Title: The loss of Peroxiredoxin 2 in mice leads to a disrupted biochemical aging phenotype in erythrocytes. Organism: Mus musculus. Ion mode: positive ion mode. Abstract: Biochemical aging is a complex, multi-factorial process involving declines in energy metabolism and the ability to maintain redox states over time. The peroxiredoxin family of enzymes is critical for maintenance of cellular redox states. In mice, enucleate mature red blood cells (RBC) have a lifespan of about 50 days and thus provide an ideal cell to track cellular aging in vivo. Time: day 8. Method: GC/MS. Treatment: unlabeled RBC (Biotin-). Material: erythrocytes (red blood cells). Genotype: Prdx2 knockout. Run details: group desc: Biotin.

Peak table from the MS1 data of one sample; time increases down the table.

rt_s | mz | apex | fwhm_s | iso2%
400 | 210.9 | 7.0e4 | 1 | -
402 | 68.4 | 7.2e4 | 1 | -
404 | 149.1 | 9.3e4 | 1 | -
404 | 221.1 | 7.3e4 | 2 | -
405 | 204.7 | 6.7e4 | 2 | -
405 | 191.3 | 1.4e5 | 2 | -
405 | 282.1 | 1.3e5 | 2 | -
405 | 203.9 | 1.1e5 | 2 | -
405 | 145.5 | 7.5e4 | 3 | -
405 | 293.6 | 7.1e4 | 1 | -
405 | 96.0 | 7.0e4 | 3 | -
405 | 296.1 | 2.2e5 | 1 | -
405 | 77.1 | 2.2e5 | 4 | -
405 | 410.2 | 2.1e5 | 1 | -
405 | 151.1 | 2.0e5 | 2 | -
405 | 168.2 | 1.9e5 | 1 | -
405 | 211.1 | 1.6e5 | 1 | -
405 | 221.2 | 1.5e5 | 2 | -
405 | 283.1 | 1.4e5 | 2 | -
405 | 248.9 | 1.3e5 | 2 | -
405 | 280.1 | 1.2e5 | 1 | -
405 | 322.1 | 1.1e5 | 1 | -
405 | 232.2 | 1.0e5 | 1 | -
405 | 190.5 | 1.0e5 | 3 | -
405 | 192.2 | 9.8e4 | 2 | -
405 | 186.2 | 9.5e4 | 1 | -
405 | 144.2 | 9.5e4 | 1 | -
405 | 229.0 | 9.0e4 | 2 | -
405 | 224.7 | 8.6e4 | 2 | -
405 | 234.1 | 8.3e4 | 2 | -
405 | 71.1 | 8.2e4 | 2 | -
405 | 146.3 | 7.9e4 | 2 | -
405 | 141.3 | 7.1e4 | 1 | -
406 | 225.2 | 1.7e5 | 1 | 18
406 | 59.2 | 1.0e5 | 1 | -
406 | 294.4 | 9.2e4 | 1 | -
406 | 131.2 | 8.8e4 | 2 | -
406 | 120.1 | 7.7e4 | 2 | -
406 | 229.3 | 6.9e4 | 2 | -
406 | 76.2 | 9.1e4 | 2 | -
406 | 265.2 | 7.2e4 | 3 | -
406 | 204.4 | 7.5e4 | 2 | -
406 | 66.4 | 7.4e4 | 3 | -
406 | 279.1 | 2.8e5 | 1 | -
406 | 191.1 | 1.8e5 | 2 | -
406 | 71.9 | 1.8e5 | 3 | -
406 | 193.1 | 9.6e4 | 3 | -
406 | 301.2 | 8.2e4 | 1 | -
407 | 299.2 | 2.4e5 | 2 | -
407 | 100.1 | 1.6e5 | 1 | -
407 | 205.1 | 1.1e5 | 1 | -
407 | 298.1 | 9.2e4 | 1 | -
407 | 297.2 | 8.3e4 | 2 | -
407 | 144.2 | 8.0e4 | 1 | -
407 | 70.1 | 1.4e5 | 1 | -
407 | 116.1 | 9.1e4 | 1 | -
409 | 299.2 | 9.4e4 | 1 | -
409 | 86.2 | 1.2e5 | 2 | -
409 | 85.5 | 6.6e4 | 1 | -
410 | 193.2 | 8.4e4 | 1 | -
411 | 245.1 | 2.2e5 | 1 | -
411 | 146.5 | 1.5e5 | 2 | -
412 | 221.2 | 1.8e5 | 2 | -
412 | 267.1 | 1.2e5 | 1 | -
412 | 280.8 | 7.3e4 | 2 | -
412 | 281.4 | 7.0e4 | 3 | -
413 | 149.1 | 7.7e4 | 1 | -
415 | 202.6 | 3.1e5 | 1 | -
415 | 189.2 | 2.6e5 | 1 | -
415 | 130.1 | 1.7e5 | 1 | -
415 | 145.5 | 1.6e5 | 2 | -
415 | 101.1 | 1.5e5 | 1 | -
415 | 119.1 | 1.3e5 | 1 | -
415 | 190.3 | 1.2e5 | 1 | -
415 | 146.3 | 1.2e5 | 3 | -
415 | 201.3 | 9.2e4 | 1 | -
415 | 213.3 | 9.2e4 | 2 | -
415 | 87.2 | 8.9e4 | 1 | -
415 | 201.9 | 8.7e4 | 2 | -
415 | 200.3 | 7.8e4 | 1 | -
415 | 102.1 | 7.7e4 | 1 | -
415 | 144.4 | 6.9e4 | 1 | -
415 | 131.1 | 2.4e5 | 1 | -
415 | 117.1 | 2.3e5 | 1 | -
415 | 114.1 | 2.1e5 | 1 | -
415 | 132.1 | 2.0e5 | 1 | -
415 | 58.1 | 1.5e5 | 1 | -
415 | 191.2 | 1.4e5 | 2 | -
415 | 306.3 | 1.4e5 | 2 | -
415 | 69.1 | 1.3e5 | 2 | -
415 | 86.1 | 1.3e5 | 1 | -
415 | 103.2 | 1.2e5 | 1 | -
415 | 158.1 | 1.1e5 | 2 | -
415 | 115.2 | 1.1e5 | 2 | -
415 | 215.5 | 1.1e5 | 1 | -
415 | 99.1 | 1.1e5 | 1 | -
415 | 173.4 | 1.0e5 | 1 | -
415 | 238.3 | 9.4e4 | 1 | -
415 | 172.2 | 8.8e4 | 2 | -
415 | 57.1 | 8.4e4 | 2 | -
